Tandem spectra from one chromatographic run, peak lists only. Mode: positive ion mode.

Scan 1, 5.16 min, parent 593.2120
|m/z|rel. int.|
|---:|---:|
|89.0606|47|
|134.0892|44|
|137.0950|60|
|155.9971|49|
|199.9762|50|
|295.2191|51|
|324.0101|46|
|362.1221|100|
|451.2386|47|
|507.9757|67|
|523.1793|44|
|529.0015|46|
|547.2134|46|
|577.3522|47|

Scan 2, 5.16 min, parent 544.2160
|m/z|rel. int.|
|---:|---:|
|155.0679|42|
|193.0452|19|
|221.0429|27|
|265.0716|100|
|309.0938|35|
|319.1331|18|
|380.3811|19|
|381.0729|43|
|423.1913|50|
|443.8063|26|
|459.1737|17|
|461.0550|19|
|517.2450|22|
|524.8392|19|

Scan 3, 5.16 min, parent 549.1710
|m/z|rel. int.|
|---:|---:|
|67.0515|46|
|168.0009|92|
|309.0932|45|
|311.1171|41|
|377.3051|41|
|417.8565|68|
|420.0345|51|
|449.8236|44|
|459.8713|44|
|469.1015|100|
|503.1540|53|
|504.2806|63|
|532.6788|56|
|534.9802|43|

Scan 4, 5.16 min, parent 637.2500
|m/z|rel. int.|
|---:|---:|
|127.0799|85|
|215.1436|31|
|227.1212|44|
|283.2660|100|
|355.2585|36|
|359.8945|42|
|396.6996|41|
|403.8234|42|
|420.7518|71|
|480.7443|31|
|505.9346|35|
|506.2738|35|
|553.3605|53|
|597.7428|41|

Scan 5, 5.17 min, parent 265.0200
|m/z|rel. int.|
|---:|---:|
|95.0843|14|
|144.9272|11|
|145.1052|25|
|149.0257|72|
|160.9588|8|
|187.0085|16|
|193.0510|100|
|196.9659|11|
|202.1134|10|
|205.9074|16|
|207.0379|11|
|223.9070|34|
|225.1038|26|
|249.1898|15|

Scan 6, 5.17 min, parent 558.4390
|m/z|rel. int.|
|---:|---:|
|297.1690|62|
|310.1053|100|
|357.3611|45|
|359.1772|26|
|372.0349|53|
|408.7901|26|
|410.6941|33|
|433.1341|30|
|437.1164|40|
|453.0086|26|
|461.0782|25|
|461.6708|33|
|518.8438|73|
|543.5070|52|

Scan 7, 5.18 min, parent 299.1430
|m/z|rel. int.|
|---:|---:|
|67.9551|42|
|70.9590|25|
|75.0856|30|
|76.9473|100|
|126.8437|24|
|143.8602|40|
|157.8944|25|
|169.0292|32|
|188.1596|38|
|193.2296|51|
|216.8999|45|
|257.0865|34|
|257.2696|63|
|259.1271|34|

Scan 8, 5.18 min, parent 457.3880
|m/z|rel. int.|
|---:|---:|
|109.1034|56|
|155.0687|49|
|289.1500|74|
|293.0680|69|
|302.8879|46|
|337.1178|46|
|357.1703|60|
|365.2406|61|
|369.3126|77|
|398.3265|55|
|401.9964|100|
|416.3242|53|
|441.3128|46|
|444.2699|80|

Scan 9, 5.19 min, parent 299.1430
|m/z|rel. int.|
|---:|---:|
|170.8648|21|
|173.8701|40|
|184.8601|25|
|188.9061|27|
|189.8611|41|
|216.8652|27|
|217.8572|45|
|218.9093|61|
|255.2110|30|
|256.3151|21|
|257.2657|100|
|259.0714|31|
|259.1299|21|
|260.2166|22|

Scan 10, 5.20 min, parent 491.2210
|m/z|rel. int.|
|---:|---:|
|254.9520|33|
|257.2454|18|
|305.0594|20|
|319.0621|30|
|391.1266|18|
|404.0909|43|
|410.1280|41|
|426.2438|24|
|427.7967|32|
|428.1442|22|
|429.1166|31|
|430.1826|54|
|473.1489|91|
|474.1441|100|

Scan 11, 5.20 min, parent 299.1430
|m/z|rel. int.|
|---:|---:|
|129.0664|23|
|154.9993|69|
|156.9791|31|
|171.8530|24|
|188.9077|56|
|216.9018|27|
|217.8634|80|
|218.8635|50|
|236.1290|35|
|257.2710|48|
|258.8862|22|
|281.0488|27|
|283.0641|100|
|284.2415|33|

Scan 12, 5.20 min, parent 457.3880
|m/z|rel. int.|
|---:|---:|
|145.1004|21|
|285.8147|26|
|314.7802|45|
|322.2759|21|
|347.8947|46|
|354.3301|38|
|374.9552|29|
|376.9251|21|
|378.1807|33|
|378.8118|21|
|380.3112|21|
|393.7228|21|
|398.3279|100|
|418.2569|28|

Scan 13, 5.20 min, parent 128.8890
|m/z|rel. int.|
|---:|---:|
|72.9397|45|
|113.9649|100|
|115.9666|47|

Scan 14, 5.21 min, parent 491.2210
|m/z|rel. int.|
|---:|---:|
|330.1741|10|
|362.1861|10|
|385.0869|14|
|393.0774|11|
|429.1245|14|
|429.1739|11|
|430.1234|10|
|431.1248|15|
|445.1314|10|
|460.9428|14|
|473.1424|100|
|474.1546|31|
|475.1725|12|
|475.4150|12|

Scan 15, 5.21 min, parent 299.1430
|m/z|rel. int.|
|---:|---:|
|146.9742|24|
|159.1094|42|
|160.9077|35|
|171.8555|33|
|173.8779|40|
|189.8642|29|
|214.9899|26|
|216.8746|27|
|216.8986|55|
|217.8594|36|
|217.9472|42|
|256.2608|51|
|257.2652|100|
|258.0569|25|

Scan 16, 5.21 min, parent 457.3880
|m/z|rel. int.|
|---:|---:|
|177.0099|51|
|201.0466|54|
|201.1135|35|
|233.0803|51|
|257.8321|30|
|311.1128|46|
|326.3846|28|
|335.1069|28|
|360.0071|44|
|380.3158|52|
|398.3212|100|
|398.3377|50|
|399.3289|48|
|439.2633|48|

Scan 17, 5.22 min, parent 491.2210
|m/z|rel. int.|
|---:|---:|
|89.0633|36|
|213.0378|19|
|342.8379|23|
|407.7583|26|
|408.1292|25|
|408.2305|22|
|410.1283|27|
|411.8481|19|
|429.1204|32|
|445.1508|38|
|472.0147|33|
|473.1456|51|
|474.1448|100|
|474.1732|20|

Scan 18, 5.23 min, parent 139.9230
|m/z|rel. int.|
|---:|---:|
|53.9883|17|
|55.0202|15|
|63.9353|15|
|98.0992|18|
|98.9856|15|
|102.0133|100|
|120.0000|28|
|120.0350|43|
|128.0611|16|

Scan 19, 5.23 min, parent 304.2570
|m/z|rel. int.|
|---:|---:|
|84.9548|23|
|91.0515|20|
|105.0275|13|
|159.1216|12|
|184.8832|14|
|189.9925|13|
|212.2380|100|
|213.2374|30|
|222.8702|13|
|223.0175|20|
|223.8559|21|
|223.9809|18|
|261.8824|44|
|266.0101|48|

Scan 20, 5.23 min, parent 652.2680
|m/z|rel. int.|
|---:|---:|
|264.7636|10|
|265.0706|7|
|286.0486|9|
|309.0970|100|
|310.0917|8|
|310.1127|11|
|314.1410|9|
|329.2592|11|
|399.1803|7|
|429.7823|7|
|461.3123|10|
|545.1743|8|
|613.9169|7|
|636.3823|11|

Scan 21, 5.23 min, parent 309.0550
|m/z|rel. int.|
|---:|---:|
|121.0268|38|
|149.0165|64|
|149.0259|39|
|156.8876|59|
|184.8613|40|
|188.9072|44|
|193.0447|51|
|209.1152|100|
|227.0409|41|
|229.8558|60|
|230.8743|48|
|230.9227|84|
|268.0108|72|
|270.2763|46|

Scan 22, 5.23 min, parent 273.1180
|m/z|rel. int.|
|---:|---:|
|83.0861|29|
|110.9769|22|
|137.9584|87|
|175.0286|25|
|175.1110|23|
|175.9177|23|
|175.9290|45|
|188.9025|31|
|193.9357|74|
|203.0338|82|
|217.1360|58|
|225.8667|100|
|243.8857|22|
|260.1839|35|

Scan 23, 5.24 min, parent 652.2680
|m/z|rel. int.|
|---:|---:|
|89.0614|24|
|133.0815|23|
|149.0265|15|
|222.0014|16|
|265.0738|17|
|309.0958|100|
|371.0888|18|
|441.7108|17|
|473.1487|24|
|547.8587|35|
|572.3654|20|
|582.2223|18|
|606.3196|17|
|635.3851|16|

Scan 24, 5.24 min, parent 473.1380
|m/z|rel. int.|
|---:|---:|
|89.0635|16|
|179.1367|17|
|185.1438|20|
|209.1570|14|
|318.7831|21|
|358.8857|19|
|382.3294|32|
|385.0798|16|
|426.2555|16|
|429.1131|100|
|430.1114|21|
|431.2194|24|
|432.2333|34|
|449.2498|18|

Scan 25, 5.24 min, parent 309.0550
|m/z|rel. int.|
|---:|---:|
|140.8904|33|
|161.1011|23|
|184.8844|100|
|188.8353|23|
|193.0503|47|
|199.0349|36|
|207.9041|22|
|209.8890|27|
|230.8585|27|
|246.0761|26|
|250.8951|37|
|253.0950|24|
|268.0039|68|
|268.0196|46|

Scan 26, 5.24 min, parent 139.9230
|m/z|rel. int.|
|---:|---:|
|60.9872|10|
|80.9746|6|
|80.9809|3|
|96.9617|4|
|98.9849|40|
|100.9639|3|
|102.0147|100|
|115.0473|14|

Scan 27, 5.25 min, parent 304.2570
|m/z|rel. int.|
|---:|---:|
|143.8595|45|
|172.8629|33|
|184.8840|42|
|193.9420|32|
|212.2363|77|
|217.8584|33|
|222.1145|33|
|222.8690|44|
|223.8715|43|
|262.1432|38|
|266.0035|34|
|270.1544|100|
|290.1421|41|
|292.1824|47|

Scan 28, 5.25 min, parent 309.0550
|m/z|rel. int.|
|---:|---:|
|149.0228|33|
|184.8844|100|
|185.8857|27|
|209.1178|28|
|212.0150|48|
|225.9617|29|
|237.0307|34|
|241.8974|25|
|246.9965|36|
|265.0767|26|
|268.0062|24|
|269.8695|38|
|271.1126|32|
|293.1662|28|

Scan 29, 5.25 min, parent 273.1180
|m/z|rel. int.|
|---:|---:|
|156.9190|46|
|169.9266|83|
|188.9063|60|
|193.9298|99|
|197.0575|41|
|202.9286|91|
|204.0792|100|
|206.9138|53|
|234.1827|44|
|240.0458|51|
|241.0992|38|
|247.1750|40|
|255.1736|75|
|256.1147|49|

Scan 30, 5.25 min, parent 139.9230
|m/z|rel. int.|
|---:|---:|
|60.9873|24|
|98.9851|45|
|99.0557|8|
|100.9579|3|
|100.9908|6|
|102.0147|100|
|116.9748|4|
|122.1047|6|
|123.9736|6|
|129.9462|5|

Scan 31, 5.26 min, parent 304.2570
|m/z|rel. int.|
|---:|---:|
|137.9673|56|
|145.0912|26|
|151.9234|32|
|171.8813|32|
|172.8663|31|
|212.2363|53|
|212.2506|32|
|215.0743|24|
|220.9578|54|
|223.8668|100|
|225.0725|39|
|265.0160|40|
|267.0871|34|
|289.1114|28|

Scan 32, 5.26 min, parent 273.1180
|m/z|rel. int.|
|---:|---:|
|137.8890|44|
|137.9668|52|
|142.1213|79|
|174.9308|47|
|188.9019|92|
|192.0294|60|
|193.9222|58|
|202.1086|41|
|225.8675|100|
|227.8674|59|
|230.8676|60|
|234.0224|59|
|242.0893|48|
|259.1144|61|

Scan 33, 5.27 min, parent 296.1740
|m/z|rel. int.|
|---:|---:|
|53.9352|7|
|104.0427|9|
|125.0715|6|
|170.8000|5|
|172.0984|6|
|173.8704|5|
|216.8978|6|
|256.2639|100|
|257.2551|11|
|257.2714|11|

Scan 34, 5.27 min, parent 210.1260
|m/z|rel. int.|
|---:|---:|
|90.9005|14|
|96.9609|70|
|117.9596|23|
|124.0851|12|
|128.9467|35|
|128.9567|26|
|129.9386|19|
|130.9701|23|
|131.9302|100|
|149.9400|17|
|171.0224|12|
|185.1340|12|
|193.1551|16|
|195.1014|11|

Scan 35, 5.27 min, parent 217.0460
|m/z|rel. int.|
|---:|---:|
|96.9586|59|
|96.9667|45|
|97.9632|13|
|123.0705|14|
|133.9223|29|
|133.9313|21|
|134.9255|14|
|135.9288|26|
|136.9332|38|
|137.9873|100|
|161.1410|10|
|175.0582|11|
|199.1031|18|
|203.1335|14|

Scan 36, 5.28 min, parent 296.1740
|m/z|rel. int.|
|---:|---:|
|132.9288|7|
|160.9119|4|
|172.8587|5|
|189.8689|6|
|195.9030|9|
|196.9184|4|
|213.8840|7|
|216.9035|8|
|217.8588|6|
|226.0984|5|
|252.2717|4|
|256.2640|100|
|257.2650|13|
|264.1891|10|

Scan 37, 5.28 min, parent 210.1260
|m/z|rel. int.|
|---:|---:|
|90.9012|21|
|96.9600|100|
|100.9530|16|
|106.9965|23|
|115.0808|13|
|126.9636|14|
|128.9512|81|
|131.9302|78|
|135.1147|20|
|138.1015|17|
|170.0449|20|
|170.0797|14|
|171.0271|23|
|193.0678|31|

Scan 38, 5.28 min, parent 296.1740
|m/z|rel. int.|
|---:|---:|
|135.0798|4|
|164.0434|4|
|181.0795|4|
|187.8798|15|
|189.8616|4|
|210.2427|5|
|214.9147|5|
|216.9030|4|
|217.0307|6|
|217.8581|6|
|237.0716|4|
|254.1021|5|
|256.2646|100|
|257.2682|11|

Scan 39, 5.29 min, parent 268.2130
|m/z|rel. int.|
|---:|---:|
|124.8770|59|
|135.9613|84|
|141.0188|100|
|174.0507|57|
|187.0219|79|
|188.1295|50|
|210.0804|64|
|211.0486|96|
|226.0786|68|
|226.1676|91|
|227.9116|52|
|228.2670|100|
|229.9374|52|
|239.1831|52|

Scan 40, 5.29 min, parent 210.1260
|m/z|rel. int.|
|---:|---:|
|85.9341|15|
|90.9081|23|
|94.0768|27|
|96.9601|100|
|123.0848|19|
|126.9438|20|
|128.9363|18|
|128.9491|75|
|129.9309|13|
|131.9277|37|
|137.9687|18|
|171.1017|14|
|179.0365|17|
|182.1296|13|

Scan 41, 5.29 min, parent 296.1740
|m/z|rel. int.|
|---:|---:|
|135.0804|5|
|148.1201|10|
|165.0996|6|
|173.8625|5|
|188.9090|4|
|214.0127|10|
|215.0105|5|
|216.8989|15|
|216.9093|8|
|246.8905|6|
|255.0577|5|
|256.2627|100|
|257.2642|23|
|275.7479|11|

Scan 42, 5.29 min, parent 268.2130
|m/z|rel. int.|
|---:|---:|
|91.9791|39|
|95.0846|47|
|142.9624|52|
|147.8539|54|
|160.9015|100|
|185.0177|54|
|187.0165|45|
|189.9801|62|
|206.9102|41|
|226.0585|45|
|228.1018|53|
|240.2124|50|
|244.9412|41|
|250.1132|47|

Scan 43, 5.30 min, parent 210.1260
|m/z|rel. int.|
|---:|---:|
|79.0592|30|
|84.0452|80|
|90.8964|20|
|96.9621|76|
|107.0893|37|
|113.9625|39|
|114.9751|23|
|126.9561|19|
|128.9505|96|
|130.9314|37|
|131.9321|100|
|142.9651|52|
|169.0042|24|
|172.0032|26|

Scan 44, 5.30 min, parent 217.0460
|m/z|rel. int.|
|---:|---:|
|83.0833|4|
|94.9614|4|
|96.9616|100|
|97.9629|7|
|128.9503|8|
|133.9306|5|
|134.9334|5|
|135.9272|4|
|137.9877|25|
|155.0732|7|
|174.0545|5|
|201.0461|6|
|202.0884|5|
|203.1401|8|

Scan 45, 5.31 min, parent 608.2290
|m/z|rel. int.|
|---:|---:|
|193.0488|25|
|265.0618|26|
|265.0728|68|
|266.0755|18|
|309.0945|80|
|310.1089|14|
|385.0918|11|
|429.1208|100|
|430.1186|27|
|473.1384|26|
|473.1651|15|
|474.1429|19|
|501.1391|38|
|545.1668|14|

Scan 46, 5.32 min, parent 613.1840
|m/z|rel. int.|
|---:|---:|
|240.1091|20|
|297.2502|13|
|301.0419|18|
|330.1810|14|
|405.1708|34|
|415.2487|13|
|417.0311|29|
|423.2937|20|
|446.0843|14|
|483.1702|23|
|541.1318|14|
|545.1588|100|
|546.1681|37|
|547.1661|20|

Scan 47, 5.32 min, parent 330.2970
|m/z|rel. int.|
|---:|---:|
|144.9199|50|
|156.1359|40|
|186.8675|59|
|200.9131|41|
|201.8850|84|
|203.8723|54|
|212.9235|42|
|215.9458|100|
|246.1492|42|
|246.8612|81|
|272.1218|55|
|288.1871|71|
|299.2753|37|
|312.3198|79|

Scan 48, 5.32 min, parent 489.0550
|m/z|rel. int.|
|---:|---:|
|133.0860|69|
|226.0786|44|
|233.2193|39|
|274.8024|38|
|300.9148|45|
|315.8914|43|
|331.9886|36|
|353.0820|96|
|400.9868|78|
|402.1800|57|
|408.1073|73|
|410.1321|100|
|448.3432|49|
|449.1357|57|

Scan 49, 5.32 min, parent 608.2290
|m/z|rel. int.|
|---:|---:|
|73.0459|18|
|88.9782|21|
|151.0676|18|
|221.0831|24|
|265.0706|100|
|266.9970|23|
|287.1459|20|
|309.0952|81|
|309.1126|30|
|354.0710|20|
|355.0652|26|
|429.1207|65|
|501.1408|28|
|507.9042|25|

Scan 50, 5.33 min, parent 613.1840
|m/z|rel. int.|
|---:|---:|
|155.0660|45|
|298.8511|39|
|329.1432|41|
|335.7206|36|
|371.6518|37|
|380.3927|37|
|461.3278|27|
|490.4532|38|
|502.1461|44|
|524.0571|40|
|545.1665|100|
|545.3442|31|
|546.1779|71|
|569.1702|37|

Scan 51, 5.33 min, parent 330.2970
|m/z|rel. int.|
|---:|---:|
|98.9868|25|
|140.9848|49|
|141.9585|27|
|166.8651|29|
|183.1024|25|
|230.1087|71|
|234.1221|100|
|248.8670|42|
|249.0735|35|
|272.9276|39|
|289.0316|25|
|292.0955|32|
|313.3341|35|
|330.3003|44|

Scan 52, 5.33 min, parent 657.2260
|m/z|rel. int.|
|---:|---:|
|89.0615|40|
|99.0806|48|
|133.0887|100|
|279.8086|54|
|345.2107|50|
|359.7832|49|
|383.3404|51|
|417.9836|50|
|470.6856|58|
|471.8809|67|
|523.4702|49|
|615.5569|50|
|616.9418|69|
|621.5015|42|

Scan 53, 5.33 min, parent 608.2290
|m/z|rel. int.|
|---:|---:|
|193.0544|33|
|221.0870|33|
|265.0628|38|
|265.0787|29|
|266.9911|31|
|309.0997|100|
|310.1080|27|
|352.3355|39|
|355.0688|99|
|411.1279|29|
|429.1133|43|
|429.1275|31|
|455.7746|34|
|509.6964|34|

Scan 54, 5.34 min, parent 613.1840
|m/z|rel. int.|
|---:|---:|
|89.0562|38|
|302.9979|49|
|340.1359|25|
|358.1482|26|
|366.1531|54|
|369.2129|56|
|415.2413|31|
|450.1028|60|
|504.0891|41|
|541.1212|27|
|545.1643|100|
|589.8586|51|
|595.3990|30|
|607.4406|43|

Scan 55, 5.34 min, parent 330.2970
|m/z|rel. int.|
|---:|---:|
|109.0665|25|
|158.8680|38|
|165.0009|26|
|198.9250|25|
|201.0218|41|
|201.8893|32|
|213.0029|38|
|219.8639|29|
|228.1385|30|
|232.9090|28|
|248.8646|100|
|250.8619|75|
|290.1045|81|
|293.8218|25|

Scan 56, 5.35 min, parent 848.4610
|m/z|rel. int.|
|---:|---:|
|73.0306|17|
|111.0417|12|
|155.0662|34|
|155.0763|13|
|187.8436|11|
|217.1095|11|
|237.0706|11|
|265.0693|40|
|281.1027|15|
|289.1286|31|
|309.0969|100|
|310.0959|15|
|525.1942|52|
|526.1995|15|

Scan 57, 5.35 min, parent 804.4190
|m/z|rel. int.|
|---:|---:|
|73.0287|17|
|155.0717|69|
|245.1036|19|
|265.0680|93|
|266.0755|31|
|281.1022|24|
|289.1255|53|
|309.0952|100|
|391.1332|17|
|481.1631|74|
|525.1952|95|
|526.1943|19|
|680.0859|19|
|697.2719|17|

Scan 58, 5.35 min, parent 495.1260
|m/z|rel. int.|
|---:|---:|
|103.0426|10|
|104.1054|13|
|108.0767|7|
|133.0834|8|
|184.0748|19|
|195.0685|8|
|210.1833|7|
|219.2101|7|
|279.9846|7|
|316.1691|8|
|333.1661|7|
|353.1068|6|
|456.1671|8|
|495.1297|100|

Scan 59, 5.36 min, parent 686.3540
|m/z|rel. int.|
|---:|---:|
|155.0726|18|
|221.1405|12|
|224.0900|10|
|341.0135|23|
|348.6555|14|
|409.1452|10|
|430.0967|10|
|451.2550|10|
|625.2430|12|
|632.5532|10|
|653.0973|10|
|669.2775|100|
|670.2590|16|
|674.5412|10|

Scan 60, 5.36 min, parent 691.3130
|m/z|rel. int.|
|---:|---:|
|133.0851|66|
|184.0775|55|
|266.2564|70|
|269.2494|61|
|306.2780|66|
|328.3253|53|
|352.2839|100|
|364.0284|87|
|370.3577|64|
|392.7411|61|
|461.9951|64|
|611.9807|72|
|612.9819|64|
|635.4137|63|

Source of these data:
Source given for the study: Lecanicillium psalliotae
Instrument: Xevo TQ MS
Run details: strain: H35
Study: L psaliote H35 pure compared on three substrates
